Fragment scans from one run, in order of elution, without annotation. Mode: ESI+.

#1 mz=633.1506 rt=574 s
Peak m/z	int
633.152	100
631.505	3
631.448	11
631.328	2
630.411	2
598.897	4
598.398	6
358.062	2
357.068	9
355.067	2
329.243	2
302.061	3
283.259	4
225.055	3
224.072	3
223.064	6
207.098	3
123.041	3

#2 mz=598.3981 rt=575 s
Peak m/z	int
598.400	100
596.415	4
595.394	5
337.161	3
238.116	3
200.955	3
184.897	3

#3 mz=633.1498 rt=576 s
Peak m/z	int
633.149	100
631.418	6
598.900	2
598.406	2
373.103	3
357.071	4
356.068	2
355.068	4
329.157	2
301.064	5
237.109	2
197.076	2
184.892	3

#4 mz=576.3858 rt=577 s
Peak m/z	int
576.386	100
573.412	8
181.084	5

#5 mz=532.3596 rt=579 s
Peak m/z	int
532.359	100
529.542	5
529.426	6
223.098	5
200.951	7
197.086	6
184.888	10
123.044	5

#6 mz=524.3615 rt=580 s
Peak m/z	int
524.363	41
522.599	100
522.531	6
240.268	5
184.073	6

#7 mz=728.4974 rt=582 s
Peak m/z	int
728.496	100
686.450	4
685.445	3
587.567	4
505.325	4
339.286	13
253.100	3
226.955	3
184.894	3
184.072	7

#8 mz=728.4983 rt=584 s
Peak m/z	int
728.496	100
725.513	2
588.552	2
414.302	2
392.288	1
340.292	3
339.289	4
307.304	2
184.890	2
184.077	5
151.154	1

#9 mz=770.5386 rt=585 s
Peak m/z	int
768.025	5
767.569	8
767.502	4
708.499	4
490.285	5
489.283	28
488.281	61
341.281	4
313.277	4
185.078	6
184.073	100
148.003	26
146.981	10

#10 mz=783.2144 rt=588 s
Peak m/z	int
783.209	72
781.515	7
781.395	5
780.508	6
779.574	4
723.484	5
599.508	5
587.546	5
467.248	5
342.772	4
184.073	100
146.983	8
86.095	5

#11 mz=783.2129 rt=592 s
Peak m/z	int
783.213	59
781.518	8
780.526	8
779.551	4
724.498	4
723.494	8
599.498	8
577.521	4
293.144	4
284.815	5
265.045	9
185.077	7
184.073	100
146.982	12
138.054	5
109.102	4

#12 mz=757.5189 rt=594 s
Peak m/z	int
757.518	54
488.283	6
185.075	6
184.073	100

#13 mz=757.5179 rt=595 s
Peak m/z	int
757.519	85
185.075	4
184.073	100

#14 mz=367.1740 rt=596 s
Peak m/z	int
305.175	47
195.103	55
184.889	100
179.071	51
123.043	45
80.950	48

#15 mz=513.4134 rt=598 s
Peak m/z	int
513.414	100
511.362	8
511.292	13
283.263	12
261.148	5
256.266	10
237.109	6
211.097	6
195.100	5
193.082	5
184.889	12
181.086	13
167.110	6
123.041	7

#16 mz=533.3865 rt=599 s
Peak m/z	int
533.381	100
531.436	7
531.381	13
475.307	4
299.304	4
282.280	18
242.845	4
237.111	5
184.889	11
179.068	4

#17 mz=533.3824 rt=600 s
Peak m/z	int
533.380	100
531.532	6
531.442	9
531.363	15
299.302	6
282.278	15
242.845	7
209.075	6
184.889	7
181.084	7
179.073	5
137.056	8
128.953	5
80.947	5

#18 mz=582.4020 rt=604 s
Peak m/z	int
582.403	100
580.601	4
580.429	4
579.664	11
579.358	4
558.023	6
343.168	4
312.297	4
311.296	27
284.270	5
283.262	19
195.099	4
184.892	5
80.946	4

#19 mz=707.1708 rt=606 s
Peak m/z	int
707.172	100
705.442	3
704.601	2
703.486	2
566.563	1
446.713	2
361.030	2
359.034	1
357.072	4
356.064	2
355.067	3
313.267	2
223.065	2
184.887	3
184.074	6
164.077	2
137.055	2

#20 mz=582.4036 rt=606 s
Peak m/z	int
582.406	100
580.593	8
579.661	13
579.576	5
579.431	6
579.347	6
558.022	21
311.293	20
295.152	5
284.820	6
283.261	26
209.078	6
140.068	5
137.058	8

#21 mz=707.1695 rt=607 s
Peak m/z	int
707.174	100
705.494	4
705.344	3
703.519	3
372.103	2
357.070	8
356.074	4
355.068	5
313.276	5
310.317	3
287.005	3
279.121	3
226.044	3
211.096	3
184.072	9
165.088	3
165.054	3

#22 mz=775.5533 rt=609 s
Peak m/z	int
775.550	5
773.532	5
679.463	5
505.335	4
490.286	5
447.294	5
251.025	4
214.152	5
185.078	17
184.074	100
173.153	9
117.090	7

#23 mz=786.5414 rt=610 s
Peak m/z	int
786.539	100
784.550	6
784.215	23
783.879	41
783.548	72
783.214	82
782.878	37
606.558	16
605.550	62
524.506	4
352.285	4
341.300	4
339.290	3
284.814	6
267.271	4
265.047	7
184.073	69

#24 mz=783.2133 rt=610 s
Peak m/z	int
783.212	100
781.523	7
781.209	3
780.691	3
780.518	7
780.432	3
779.662	3
641.592	3
599.500	3
598.559	2
382.971	2
329.153	3
279.003	3
265.044	5
214.153	3
184.072	37
146.981	4
99.080	2

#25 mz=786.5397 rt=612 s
Peak m/z	int
786.541	63
784.553	4
784.217	9
783.880	31
783.547	62
783.212	100
782.879	47
606.557	10
605.549	50
265.048	4
184.073	42

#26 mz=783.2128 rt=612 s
Peak m/z	int
783.214	100
781.611	3
781.520	6
780.525	5
779.663	4
599.505	4
311.144	3
284.810	5
265.045	8
193.084	3
185.079	3
184.072	32
146.981	3
137.055	2
123.042	3

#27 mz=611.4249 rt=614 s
Peak m/z	int
611.424	100
609.361	4
423.197	3
311.293	4
283.266	7
242.847	5
237.117	3
223.056	3
216.936	3
184.887	3

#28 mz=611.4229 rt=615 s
Peak m/z	int
611.423	100
609.450	3
609.311	4
284.812	4
283.263	6
107.970	5

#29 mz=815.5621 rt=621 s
Peak m/z	int
815.562	100
813.541	7
812.548	7
607.564	4
606.547	5
605.550	5
519.334	4
295.186	4
207.999	38
184.074	29
123.042	7

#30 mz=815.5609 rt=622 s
Peak m/z	int
815.557	100
813.546	6
812.546	7
605.542	5
207.999	30
184.072	15
123.043	3
120.966	10

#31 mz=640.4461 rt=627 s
Peak m/z	int
640.444	100
638.396	4
637.552	3
637.443	3
637.336	5
323.148	3
311.297	6
284.813	5
283.266	8
211.092	4
184.890	3
181.081	3
162.905	4

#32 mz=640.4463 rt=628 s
Peak m/z	int
640.445	100
638.613	4
637.401	3
387.208	3
311.296	4
283.263	5
279.119	4
223.096	4
197.081	3
184.889	4
181.084	4
162.907	3
123.042	3

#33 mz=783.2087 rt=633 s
Peak m/z	int
783.209	100
781.190	51
780.516	5
184.073	8

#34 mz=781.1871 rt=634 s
Peak m/z	int
781.188	100
779.661	2
779.507	2
778.676	3
777.664	3
777.546	2
373.099	2
371.104	2
357.067	6
356.071	5
355.070	5
301.065	2
300.061	2
299.062	2
281.048	3
224.063	2
173.151	2
149.044	2

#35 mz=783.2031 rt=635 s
Peak m/z	int
783.208	100
781.189	62
184.073	4

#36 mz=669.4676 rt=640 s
Peak m/z	int
669.465	100
667.618	11
667.402	3
666.997	3
666.624	22
648.657	4
500.028	3
355.138	3
312.300	4
311.295	12
284.822	4
253.103	3
227.123	3
209.083	3
193.083	4
181.084	4
163.148	3

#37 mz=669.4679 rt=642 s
Peak m/z	int
669.465	100
667.620	18
667.394	4
666.621	27
648.659	3
312.300	4
311.295	6
311.151	3
284.816	6
284.297	5
267.121	3
223.091	3
139.072	3
82.948	3

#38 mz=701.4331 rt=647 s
Peak m/z	int
701.428	100
699.633	6
699.557	9
698.985	12
698.540	7
698.485	11
355.078	7
328.202	5
237.107	8
181.084	10
123.039	9

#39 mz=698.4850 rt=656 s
Peak m/z	int
698.487	100
696.406	5
696.255	5
695.975	7
695.466	6
695.221	10
694.981	10
309.131	5
253.105	6
251.093	5
206.895	5
197.079	5
195.099	5
190.899	9
181.086	6
107.967	5

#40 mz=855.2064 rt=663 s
Peak m/z	int
855.205	100
505.105	5
446.122	6
430.090	5
429.088	8
383.200	6
373.099	8
371.109	10
360.029	7
358.069	5
357.071	6
356.073	20
355.070	23
341.017	6
301.060	5
300.056	6
285.010	8
223.064	10

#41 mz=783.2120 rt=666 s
Peak m/z	int
783.212	100
781.522	1
781.396	1
781.177	1
780.517	1
371.246	1
337.164	1
311.102	1
301.226	1
295.153	1
283.117	1
267.119	1
265.048	1
223.093	1
209.076	1
173.155	2

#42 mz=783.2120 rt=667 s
Peak m/z	int
783.211	100
781.524	1
781.463	1
781.403	1
781.187	1
780.871	1
780.504	1
767.268	1
329.150	1
281.845	1
265.049	1
237.111	1
187.036	1
181.086	1
179.105	1
173.154	1
132.984	1
115.115	1

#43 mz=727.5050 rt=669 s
Peak m/z	int
727.510	100
725.622	5
725.576	5
687.450	5
686.444	12
685.442	37
667.564	4
367.210	5
345.157	5
329.160	6
311.141	6
295.152	5
281.154	4
237.109	5
211.092	5
209.078	5
137.055	8

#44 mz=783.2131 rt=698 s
Peak m/z	int
783.214	100
781.696	1
781.517	1
781.199	1
781.045	1
767.522	1
311.150	1
295.157	1
251.123	1
211.099	1
197.078	1
195.098	1
187.036	1
185.134	2
173.153	1
167.070	1
132.989	1
121.063	1

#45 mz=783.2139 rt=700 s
Peak m/z	int
783.213	100
781.638	1
781.519	1
781.415	1
781.217	1
780.510	1
777.605	1
226.952	1
221.114	1
218.920	1
205.083	1
205.045	1
181.083	1
173.153	2
163.074	1
123.042	1
115.111	1
64.975	1

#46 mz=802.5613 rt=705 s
Peak m/z	int
802.562	100
801.048	6
800.529	6
800.047	3
799.538	7
784.216	5
783.884	10
783.551	7
783.213	20
782.885	23
731.308	3
383.173	3
329.157	3
325.161	3
226.952	3
216.923	5
158.964	3

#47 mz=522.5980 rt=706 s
Peak m/z	int
522.600	100
520.366	4
520.326	3
520.281	4
519.365	5
519.308	4
353.191	4
307.152	4
298.354	4
281.140	4
251.125	4
235.124	5
221.114	5
209.078	4
197.081	4
193.083	3
165.049	5
123.044	4

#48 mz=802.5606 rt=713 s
Peak m/z	int
802.560	100
801.050	4
800.566	3
799.493	4
783.893	4
783.551	17
783.218	16
782.876	18
323.144	3
226.952	4
216.920	3
205.050	3
195.105	3
138.063	3
137.058	3
123.042	3

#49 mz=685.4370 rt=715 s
Peak m/z	int
685.436	100
684.445	1

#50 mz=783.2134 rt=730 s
Peak m/z	int
783.213	100
779.285	2
769.118	2
767.275	2
399.195	2
195.100	2

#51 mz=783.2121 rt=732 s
Peak m/z	int
783.213	100
781.392	3
780.517	2
780.058	2
779.781	3
779.527	2
767.294	2
560.522	2
411.164	2
317.091	2
311.143	2
251.121	2
226.950	4
223.094	2
159.141	2
137.057	2
124.085	2
115.112	2

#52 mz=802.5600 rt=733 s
Peak m/z	int
802.560	100
800.572	1
799.629	1
786.108	1
783.547	3
783.215	4
782.881	5
385.175	2
353.162	1
329.155	1
237.112	2
226.951	4
221.115	1
216.922	2
193.082	1
181.082	2
173.154	1
137.057	1

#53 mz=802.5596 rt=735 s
Peak m/z	int
802.559	100
801.051	2
800.586	2
799.551	1
783.885	1
783.536	3
783.214	2
782.878	4
299.131	1
263.058	1
261.068	1
237.122	1
226.953	1
209.085	1
181.082	2
174.156	2
123.041	2

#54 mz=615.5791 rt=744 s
Peak m/z	int
615.582	100
613.426	4
613.332	8
311.294	5
309.137	5
297.130	6
295.154	7
265.103	5
241.040	4
226.953	4
217.102	6
195.100	5
177.091	6
158.969	6
123.040	17
90.974	4

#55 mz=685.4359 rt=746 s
Peak m/z	int
685.436	100
683.628	6
683.426	7
683.342	7
295.149	4
278.141	4
253.102	5
226.954	7
209.081	4
207.102	6
191.068	4
183.060	5
181.089	8
158.964	4
123.041	8
107.966	4

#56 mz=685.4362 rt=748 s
Peak m/z	int
685.442	100
683.636	15
683.583	6
683.443	13
683.393	7
339.146	5
265.109	5
253.137	9
226.949	5
223.099	8
197.077	8
193.083	8
189.050	6
184.887	8
181.085	14
158.964	9
137.057	6
123.042	9

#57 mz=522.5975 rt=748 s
Peak m/z	int
522.597	100
519.328	3
461.372	4
319.186	5
295.147	3
251.093	3
237.111	3
223.095	5
209.079	5
207.098	3
181.082	7
162.995	5
137.056	4
123.041	4

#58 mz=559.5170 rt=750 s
Peak m/z	int
559.517	100
557.502	5
557.430	5
557.312	6
427.226	3
295.148	5
281.130	4
221.117	4
221.082	4
197.079	6
184.889	4
181.084	3
158.964	6
132.987	8
123.080	3

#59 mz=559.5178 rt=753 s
Peak m/z	int
559.518	100
557.490	4
557.444	8
557.304	6
399.165	4
353.166	4
311.144	5
309.141	5
279.127	4
255.122	4
253.146	5
226.953	6
197.075	4
193.082	6
181.085	8
179.069	4
158.963	7
123.039	7

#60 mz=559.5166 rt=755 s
Peak m/z	int
559.516	100
557.491	6
557.447	5
557.371	6
557.291	6
341.153	4
291.160	6
267.116	5
255.117	5
226.950	6
223.095	6
209.079	4
181.083	10
175.036	4
137.059	4
132.986	4
123.043	15
90.978	4

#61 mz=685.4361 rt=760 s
Peak m/z	int
685.434	100
683.510	5
683.430	7
683.334	9
682.430	4
395.205	5
323.147	6
295.150	5
255.119	6
226.950	6
223.097	5
195.102	4
193.087	6
158.965	10
123.043	9

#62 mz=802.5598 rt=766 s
Peak m/z	int
802.560	100
800.586	1
800.029	1
799.564	1
799.464	1
226.954	1
173.154	2
137.059	1
115.115	1

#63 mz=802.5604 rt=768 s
Peak m/z	int
802.560	100
800.586	1
800.080	1
799.497	1
497.233	1
267.125	1
253.103	1
231.192	1
226.952	1
173.156	1

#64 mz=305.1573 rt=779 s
Peak m/z	int
305.156	100
303.144	14
249.106	6
167.992	8

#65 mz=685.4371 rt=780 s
Peak m/z	int
685.436	100
683.440	12
682.613	6
439.229	6
411.197	8
351.217	5
313.172	8
311.147	5
309.163	7
267.118	7
237.110	7
211.093	7
197.077	7
195.099	10
189.050	5
123.039	7

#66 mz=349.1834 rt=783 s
Peak m/z	int
349.184	100
347.219	4
347.169	17
293.137	8
291.122	3
289.141	4
163.073	4

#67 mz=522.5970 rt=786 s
Peak m/z	int
522.597	100
520.257	2
519.361	3
519.328	2
519.258	3
298.347	3
295.151	3
295.117	3
270.315	3
251.127	4
237.109	2
216.923	5
184.071	4
181.083	4
162.998	2
158.963	3
137.055	3
123.043	5

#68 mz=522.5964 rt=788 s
Peak m/z	int
522.598	100
520.301	2
520.256	2
298.349	2
265.108	3
216.921	3
184.891	3
184.073	24
183.065	2
163.072	3
148.937	3
90.976	4
80.949	4

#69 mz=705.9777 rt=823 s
Peak m/z	int
705.982	29
685.982	5
645.016	17
644.012	100
602.017	15

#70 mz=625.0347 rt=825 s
Peak m/z	int
623.032	17
622.029	100
540.006	11
477.989	4

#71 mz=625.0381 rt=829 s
Peak m/z	int
623.031	18
622.029	100
540.006	11
477.990	4

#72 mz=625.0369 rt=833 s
Peak m/z	int
623.031	18
622.029	100
540.006	11

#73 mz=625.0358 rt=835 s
Peak m/z	int
623.031	18
622.029	100
540.006	11

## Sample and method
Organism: Homo sapiens
MS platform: maXis
Preparation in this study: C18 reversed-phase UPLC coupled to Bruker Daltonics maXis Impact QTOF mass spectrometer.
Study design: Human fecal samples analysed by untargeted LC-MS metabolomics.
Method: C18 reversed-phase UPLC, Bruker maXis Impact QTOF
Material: feces
Data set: ONR - Human- QTOF
Accession: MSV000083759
